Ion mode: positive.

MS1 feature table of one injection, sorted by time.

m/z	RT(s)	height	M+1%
649.665	1049	2.3e1	-
569.484	1049	9.8e0	-
755.714	1049	9.1e0	-
596.618	1049	4.5e1	-
560.520	1049	3.5e1	-
623.640	1049	3.2e1	-
520.495	1049	2.4e1	-
652.674	1050	3.8e1	-
688.661	1050	3.2e1	-
673.640	1050	2.2e1	-
629.581	1050	2.1e1	-
482.473	1050	1.9e1	-
669.632	1050	1.9e1	-
697.643	1050	1.3e1	-
713.673	1050	1.3e1	-
644.619	1050	4.1e1	-
688.669	1050	3.5e1	-
601.546	1050	3.2e1	-
561.511	1050	2.9e1	-
753.745	1050	9.1e0	-
676.680	1051	4.5e1	-
616.576	1051	3.9e1	-
588.544	1051	3.7e1	-
609.609	1051	3.5e1	-
716.710	1051	2.6e1	-
635.621	1051	4.3e1	-
621.610	1051	4.1e1	-
494.477	1051	2.0e1	-
406.336	1051	1.6e1	-
562.539	1052	4.4e1	-
668.629	1052	2.7e1	-
657.614	1052	1.7e1	-
738.675	1052	1.7e1	-
764.760	1052	1.3e1	-
759.724	1052	7.1e0	-
273.171	1052	3.8e1	-
511.498	1052	2.4e1	-
506.478	1052	1.5e1	-
136.025	1052	9.1e0	-
613.550	1053	2.8e1	-
600.545	1053	2.5e1	-
643.588	1053	2.3e1	-
217.111	1053	2.1e1	-
662.672	1053	4.6e1	-
638.662	1053	3.7e1	-
512.526	1053	3.6e1	-
522.507	1053	3.4e1	-
653.663	1053	2.3e1	-
186.152	1053	8.1e0	-
672.637	1054	3.8e1	-
704.693	1054	3.5e1	-
570.598	1054	2.5e1	-
537.522	1054	2.3e1	-
546.513	1054	2.0e1	-
644.607	1054	4.1e1	-
557.485	1054	2.0e1	-
470.483	1054	1.1e1	-
147.990	1055	1.5e1	-
579.571	1055	3.6e1	-
730.698	1055	2.1e1	-
478.435	1055	1.1e1	-
743.692	1056	1.0e1	-
490.439	1056	7.1e0	-
273.176	1056	4.2e1	-
560.513	1056	3.1e1	-
600.556	1056	2.3e1	-
671.642	1056	1.1e1	-
548.524	1057	4.3e1	-
579.560	1057	3.8e1	-
588.560	1057	3.3e1	-
520.483	1057	2.3e1	-
698.647	1057	2.2e1	-
304.980	1057	1.8e1	-
764.726	1057	1.1e1	-
538.530	1057	3.8e1	-
555.565	1057	2.7e1	-
728.679	1057	2.2e1	-
559.505	1057	2.1e1	-
709.681	1057	9.1e0	-
1045.768	1057	9.1e0	-
469.935	1058	4.5e1	-
637.624	1058	2.9e1	-
661.632	1058	2.8e1	-
605.910	1058	2.5e1	-
250.182	1058	1.2e1	-
770.850	1058	4.3e1	-
690.686	1058	4.3e1	-
616.576	1058	3.9e1	-
714.671	1058	3.0e1	-
659.628	1058	2.9e1	-
577.566	1058	2.7e1	-
401.946	1058	2.5e1	-
706.724	1058	2.4e1	-
754.697	1058	1.4e1	-
661.645	1059	3.7e1	-
524.527	1059	3.6e1	-
589.556	1059	3.2e1	-
561.509	1059	3.2e1	-
672.646	1059	3.2e1	-
530.847	1059	2.8e1	-
612.548	1059	2.6e1	-
870.796	1059	2.3e1	-
406.332	1059	1.9e1	-
782.773	1059	1.0e1	-
598.606	1059	3.7e1	-
658.631	1059	3.6e1	-
537.913	1059	3.4e1	-
656.621	1059	2.7e1	-
654.621	1059	2.6e1	-
673.645	1059	2.5e1	-
145.990	1059	2.0e1	-
766.740	1059	1.9e1	-
543.462	1059	1.2e1	-
796.779	1059	1.1e1	-
733.753	1059	1.1e1	-
583.485	1059	1.1e1	-
674.644	1060	4.5e1	-
678.681	1060	4.1e1	-
770.862	1060	3.7e1	-
522.508	1060	3.1e1	-
413.281	1060	3.0e1	-
673.893	1060	2.3e1	-
399.309	1060	1.6e1	-
1013.838	1060	1.4e1	-
627.596	1060	3.1e1	-
508.488	1060	1.9e1	-
941.740	1060	9.1e0	-
607.605	1061	3.8e1	-
548.516	1061	3.8e1	-
643.598	1061	1.8e1	-
800.735	1061	1.3e1	-
536.518	1061	4.1e1	-
589.547	1061	3.3e1	-
617.588	1061	3.3e1	-
586.528	1061	2.7e1	-
906.825	1061	2.4e1	-
521.481	1061	2.3e1	-
744.729	1061	2.2e1	-
555.575	1061	1.4e1	-
554.563	1062	4.4e1	-
583.603	1062	2.2e1	-
687.667	1062	2.2e1	-
666.825	1062	2.1e1	-
511.507	1062	1.8e1	-
102.093	1062	1.8e1	-
633.606	1062	4.2e1	-
686.648	1062	3.9e1	-
704.703	1062	3.8e1	-
605.915	1062	3.7e1	-
574.524	1062	3.6e1	-
591.563	1062	3.2e1	-
670.634	1062	3.1e1	-
809.856	1062	2.1e1	-
635.636	1063	3.5e1	-
675.654	1063	3.4e1	-
549.512	1063	3.2e1	-
535.501	1063	2.7e1	-
556.592	1063	2.2e1	-
655.592	1063	1.7e1	-
124.087	1063	1.0e1	-
524.829	1063	1.0e1	-
481.459	1063	1.0e1	-
550.536	1063	4.5e1	-
688.662	1063	4.4e1	-
601.550	1063	3.8e1	-
553.546	1063	3.7e1	-
585.511	1063	2.5e1	-
707.703	1063	2.0e1	-
579.560	1064	3.7e1	-
619.592	1064	3.5e1	-
573.520	1064	2.7e1	-
496.499	1064	2.4e1	-
724.668	1064	1.5e1	-
588.548	1064	4.3e1	-
644.619	1064	4.1e1	-
587.517	1064	3.0e1	-
217.106	1064	2.2e1	-
518.468	1064	1.9e1	-
130.091	1064	8.9e0	-
540.545	1065	4.2e1	-
672.637	1065	3.9e1	-
273.176	1065	3.7e1	-
614.562	1065	3.6e1	-
520.490	1065	3.3e1	-
523.502	1065	2.8e1	-
532.487	1065	2.4e1	-
462.858	1065	1.0e1	-
477.432	1065	9.5e0	-
577.548	1065	4.6e1	-
618.592	1065	4.6e1	-
603.552	1065	4.1e1	-
642.600	1065	3.8e1	-
553.557	1065	3.6e1	-
541.560	1065	2.0e1	-
635.865	1065	8.1e0	-
538.539	1066	4.7e1	-
684.650	1066	2.2e1	-
484.490	1066	1.4e1	-
754.710	1066	1.2e1	-
609.619	1066	3.7e1	-
